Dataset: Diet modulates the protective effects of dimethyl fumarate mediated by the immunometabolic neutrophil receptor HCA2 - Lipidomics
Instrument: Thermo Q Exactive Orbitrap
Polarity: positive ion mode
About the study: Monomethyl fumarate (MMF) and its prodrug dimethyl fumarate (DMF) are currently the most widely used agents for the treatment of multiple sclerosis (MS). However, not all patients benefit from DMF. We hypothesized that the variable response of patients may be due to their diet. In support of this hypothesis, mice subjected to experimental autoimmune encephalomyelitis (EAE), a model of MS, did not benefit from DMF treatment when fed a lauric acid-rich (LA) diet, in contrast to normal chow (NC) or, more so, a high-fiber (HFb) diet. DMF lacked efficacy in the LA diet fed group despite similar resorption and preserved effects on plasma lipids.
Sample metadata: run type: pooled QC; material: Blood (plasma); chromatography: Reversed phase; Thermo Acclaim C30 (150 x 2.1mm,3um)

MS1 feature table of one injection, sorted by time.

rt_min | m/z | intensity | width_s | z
18.71 | 1006.5383 | 1.4e5 | 12 | -
18.73 | 523.4708 | 1.2e6 | 7 | 1
18.73 | 659.5927 | 2.6e5 | 25 | -
18.73 | 1618.3102 | 1.9e5 | 19 | -
18.77 | 1490.2551 | 1.3e6 | 9 | 1
18.77 | 465.3926 | 2.6e5 | 10 | -
18.77 | 884.7328 | 2.1e5 | 12 | 1
18.77 | 1642.3180 | 2.0e5 | 11 | 1
18.77 | 924.7686 | 1.8e5 | 28 | -
18.77 | 597.4863 | 1.7e5 | 12 | -
18.80 | 547.4706 | 2.1e6 | 9 | 1
18.80 | 519.4398 | 1.8e6 | 20 | 1
18.80 | 785.6051 | 1.4e6 | 9 | -
18.80 | 1516.2708 | 5.6e5 | 8 | 1
18.80 | 889.6880 | 1.9e5 | 6 | -
18.80 | 1669.3387 | 1.6e5 | 9 | -
18.80 | 863.6738 | 1.6e5 | 6 | -
18.80 | 529.4602 | 1.2e5 | 8 | -
18.80 | 411.3453 | 1.2e5 | 9 | -
18.82 | 814.6900 | 5.4e5 | 12 | -
18.82 | 819.6453 | 4.9e5 | 12 | 1
18.82 | 1694.3442 | 3.8e5 | 8 | 1
18.82 | 577.5180 | 2.5e5 | 13 | 1
18.82 | 1961.5276 | 2.4e5 | 6 | 1
18.82 | 551.5020 | 1.7e5 | 10 | -
18.82 | 747.6489 | 1.3e5 | 6 | -
18.82 | 666.6735 | 1.1e5 | 8 | -
18.85 | 790.6902 | 4.5e6 | 12 | 1
18.85 | 795.6456 | 4.0e6 | 12 | 1
18.85 | 1013.6975 | 1.4e6 | 10 | 1
18.85 | 963.6817 | 1.3e6 | 12 | 1
18.85 | 601.5177 | 3.8e5 | 10 | 1
18.85 | 575.5020 | 3.2e5 | 18 | -
18.85 | 633.5784 | 3.1e5 | 10 | 1
18.85 | 1034.7925 | 2.8e5 | 9 | 1
18.85 | 636.6639 | 2.8e5 | 9 | 1
18.85 | 984.7762 | 2.4e5 | 12 | 1
18.85 | 843.7088 | 2.1e5 | 23 | -
18.85 | 1543.2876 | 2.1e5 | 7 | 1
18.85 | 925.7272 | 1.5e5 | 7 | -
18.85 | 1744.3627 | 1.4e5 | 6 | 1
18.85 | 983.7786 | 1.2e5 | 12 | -
18.85 | 1033.7965 | 1.2e5 | 9 | -
18.85 | 974.8131 | 1.1e5 | 16 | -
18.87 | 811.6207 | 3.8e5 | 9 | 1
18.87 | 491.4085 | 2.4e5 | 11 | 1
18.87 | 1020.7954 | 1.8e5 | 13 | -
18.87 | 647.5013 | 1.5e5 | 10 | -
18.87 | 848.6677 | 1.4e5 | 10 | -
18.87 | 904.7373 | 1.4e5 | 7 | -
18.87 | 909.6926 | 1.1e5 | 14 | 1
18.92 | 685.5514 | 2.4e5 | 13 | 1
18.94 | 1568.3017 | 2.2e5 | 10 | 1
18.94 | 1595.3220 | 1.6e5 | 8 | -
18.94 | 816.7871 | 1.4e5 | 9 | -
18.94 | 1746.3767 | 1.3e5 | 14 | 1
18.94 | 1025.6249 | 1.2e5 | 9 | 1
18.98 | 837.6355 | 2.0e6 | 10 | 1
18.98 | 599.5024 | 1.2e6 | 10 | 1
18.98 | 799.6803 | 8.1e5 | 10 | 1
18.98 | 858.7277 | 4.7e5 | 13 | 1
18.98 | 1620.3354 | 4.6e5 | 11 | 1
18.98 | 857.7303 | 2.8e5 | 15 | -
18.98 | 889.6502 | 1.9e5 | 11 | 1
18.98 | 896.7390 | 1.7e5 | 22 | -
18.98 | 700.6574 | 1.7e5 | 11 | 1
19.01 | 711.5677 | 3.9e5 | 10 | -
19.01 | 941.7211 | 2.1e5 | 9 | -
19.04 | 936.7644 | 2.5e5 | 14 | 1
19.04 | 316.1873 | 1.6e5 | 37 | -
19.07 | 1351.3712 | 1.8e6 | 10 | 1
19.07 | 1350.3707 | 1.3e6 | 10 | -
19.07 | 1216.3852 | 1.2e6 | 10 | 1
19.09 | 871.6770 | 1.5e6 | 25 | 1
19.09 | 887.6512 | 1.5e5 | 24 | 1
19.09 | 2035.5452 | 1.4e5 | 9 | 1
19.09 | 2040.5418 | 1.2e5 | 7 | -
19.09 | 906.8241 | 1.1e5 | 36 | -
19.12 | 989.6972 | 3.4e6 | 10 | 1
19.12 | 840.7060 | 1.9e6 | 9 | 1
19.12 | 866.7221 | 1.7e6 | 26 | 1
19.12 | 845.6611 | 1.6e6 | 9 | 1
19.12 | 731.6145 | 1.4e6 | 11 | 1
19.12 | 726.6592 | 1.3e6 | 11 | 1
19.12 | 752.6748 | 9.7e5 | 11 | 1
19.12 | 757.6300 | 9.0e5 | 12 | 1
19.12 | 1041.7116 | 2.9e5 | 10 | 1
19.12 | 509.4554 | 2.7e5 | 9 | 1
19.12 | 968.6657 | 2.2e5 | 7 | -
19.12 | 968.8718 | 2.0e5 | 9 | -
19.12 | 1132.8865 | 1.8e5 | 24 | 1
19.12 | 865.6877 | 1.7e5 | 11 | -
19.12 | 621.4868 | 1.6e5 | 12 | 1
19.12 | 535.4707 | 1.4e5 | 9 | -
19.12 | 1723.3803 | 1.3e5 | 11 | -
19.12 | 1177.6863 | 1.3e5 | 9 | 1
19.12 | 1049.7559 | 1.2e5 | 12 | -
19.12 | 689.5827 | 1.2e5 | 14 | 1
19.12 | 481.4242 | 1.2e5 | 14 | -
19.12 | 861.6354 | 1.2e5 | 10 | -
19.15 | 939.6821 | 1.9e6 | 19 | -
19.15 | 1010.7912 | 8.6e5 | 10 | 1
19.15 | 1009.7944 | 4.5e5 | 10 | -
19.15 | 997.8013 | 4.4e5 | 9 | 1
19.15 | 960.7754 | 4.4e5 | 19 | 1
19.15 | 1023.7394 | 4.2e5 | 10 | 1
19.15 | 1018.7815 | 4.2e5 | 10 | 1
19.15 | 623.5024 | 3.8e5 | 12 | -
19.15 | 1874.4414 | 3.4e5 | 10 | 1
19.15 | 735.5671 | 3.1e5 | 19 | 1
19.15 | 922.7594 | 2.9e5 | 13 | -
19.15 | 959.7809 | 2.6e5 | 23 | -
19.15 | 901.7269 | 2.5e5 | 10 | -
19.15 | 930.7520 | 2.5e5 | 12 | 1
19.15 | 1924.4565 | 2.2e5 | 7 | 1
19.15 | 1824.4243 | 2.1e5 | 15 | 1
19.15 | 935.7082 | 1.9e5 | 15 | 1
19.15 | 730.6122 | 1.5e5 | 15 | -
19.18 | 803.6355 | 3.1e5 | 7 | 1
19.18 | 798.6810 | 1.3e5 | 7 | -
19.18 | 1044.7960 | 1.3e5 | 9 | 1
19.21 | 430.9129 | 2.7e5 | 170 | -
19.24 | 897.6932 | 3.3e6 | 12 | 1
19.24 | 784.6488 | 2.4e5 | 18 | -
19.24 | 571.4708 | 2.3e5 | 20 | 1
19.24 | 687.5667 | 1.6e5 | 13 | -
19.26 | 892.7382 | 4.3e6 | 15 | 1
19.26 | 940.6859 | 1.1e6 | 19 | 1
19.26 | 889.6672 | 5.3e5 | 13 | 1
19.26 | 913.6678 | 4.6e5 | 12 | 1
19.26 | 779.6937 | 2.9e5 | 19 | 1
19.26 | 809.6603 | 2.6e5 | 26 | -
19.26 | 962.7810 | 1.6e5 | 17 | -
19.26 | 864.6542 | 1.2e5 | 18 | -
19.29 | 912.7635 | 4.1e5 | 14 | 1
19.29 | 917.7208 | 3.4e5 | 8 | -
19.29 | 891.7065 | 2.1e5 | 12 | -
19.29 | 685.5505 | 1.4e5 | 16 | 1
19.29 | 746.6983 | 1.3e5 | 9 | -
19.29 | 887.7523 | 1.2e5 | 6 | -
19.29 | 702.6717 | 1.1e5 | 10 | -
19.31 | 783.6454 | 4.6e5 | 18 | -
19.31 | 856.7217 | 3.5e5 | 20 | -
19.31 | 724.7150 | 1.3e5 | 12 | -
19.35 | 778.6898 | 5.3e5 | 22 | -
19.35 | 885.6918 | 2.4e5 | 12 | -
19.35 | 624.8458 | 1.2e5 | 38 | -
19.38 | 915.6817 | 2.4e6 | 19 | 1
19.38 | 1020.7980 | 2.3e6 | 10 | 1
19.38 | 597.4859 | 1.9e6 | 12 | 1
19.38 | 1025.7532 | 1.2e6 | 12 | 1
19.38 | 1776.4243 | 9.2e5 | 8 | 1
19.38 | 936.7759 | 8.5e5 | 10 | 1
19.38 | 878.7295 | 7.7e5 | 12 | 1
19.38 | 1850.4396 | 6.6e5 | 8 | 1
19.38 | 863.6505 | 3.2e5 | 22 | -
19.38 | 831.7245 | 2.4e5 | 26 | -
19.38 | 1803.4355 | 2.2e5 | 8 | -
19.38 | 908.7602 | 2.0e5 | 6 | -
19.38 | 970.8324 | 1.6e5 | 8 | -
19.38 | 1171.6614 | 1.6e5 | 8 | -
19.38 | 605.6035 | 1.3e5 | 11 | -
19.38 | 1002.8413 | 1.2e5 | 11 | -
19.38 | 864.7625 | 1.2e5 | 9 | -
19.40 | 816.7048 | 4.1e6 | 11 | 1
19.40 | 986.7888 | 3.8e6 | 8 | 1
19.40 | 623.5012 | 3.8e6 | 11 | 1
19.40 | 1826.4398 | 3.2e6 | 10 | 1
19.40 | 1425.3874 | 2.9e6 | 8 | 1
19.40 | 847.6766 | 2.7e6 | 22 | 1
19.40 | 1424.3856 | 1.9e6 | 8 | -
19.40 | 985.7929 | 1.7e6 | 8 | -
19.40 | 973.8001 | 1.6e6 | 11 | -
19.40 | 599.5016 | 1.6e6 | 10 | 1
19.40 | 1291.4010 | 1.2e6 | 11 | 1
19.40 | 647.5009 | 1.2e6 | 8 | 1
19.40 | 1017.7114 | 1.1e6 | 11 | 1
19.40 | 1290.4012 | 9.1e5 | 13 | -
19.40 | 1153.6842 | 6.3e5 | 13 | 1
19.40 | 1872.5007 | 6.2e5 | 8 | -
19.40 | 929.7479 | 5.6e5 | 11 | -
19.40 | 1800.4236 | 5.4e5 | 14 | 1
19.40 | 1774.4091 | 4.4e5 | 13 | 1
19.40 | 1927.4695 | 3.9e5 | 8 | -
19.40 | 956.7651 | 3.4e5 | 13 | 1
19.40 | 882.7732 | 3.4e5 | 8 | 1
19.40 | 805.7088 | 3.1e5 | 15 | -
19.40 | 804.7054 | 3.0e5 | 34 | -
19.40 | 1222.6744 | 3.0e5 | 8 | -
19.40 | 1034.7015 | 2.9e5 | 8 | -
19.40 | 890.7795 | 2.9e5 | 23 | 1
19.40 | 961.7224 | 2.4e5 | 10 | 1
19.40 | 810.6631 | 1.9e5 | 14 | -
19.40 | 964.7885 | 1.5e5 | 13 | -
19.40 | 969.8291 | 1.4e5 | 12 | -
19.40 | 526.9310 | 1.3e5 | 11 | -
19.40 | 608.8753 | 1.2e5 | 40 | -
19.44 | 1007.6799 | 2.1e5 | 8 | 1
19.44 | 917.7976 | 1.9e5 | 37 | -
19.44 | 835.6761 | 1.7e5 | 30 | -
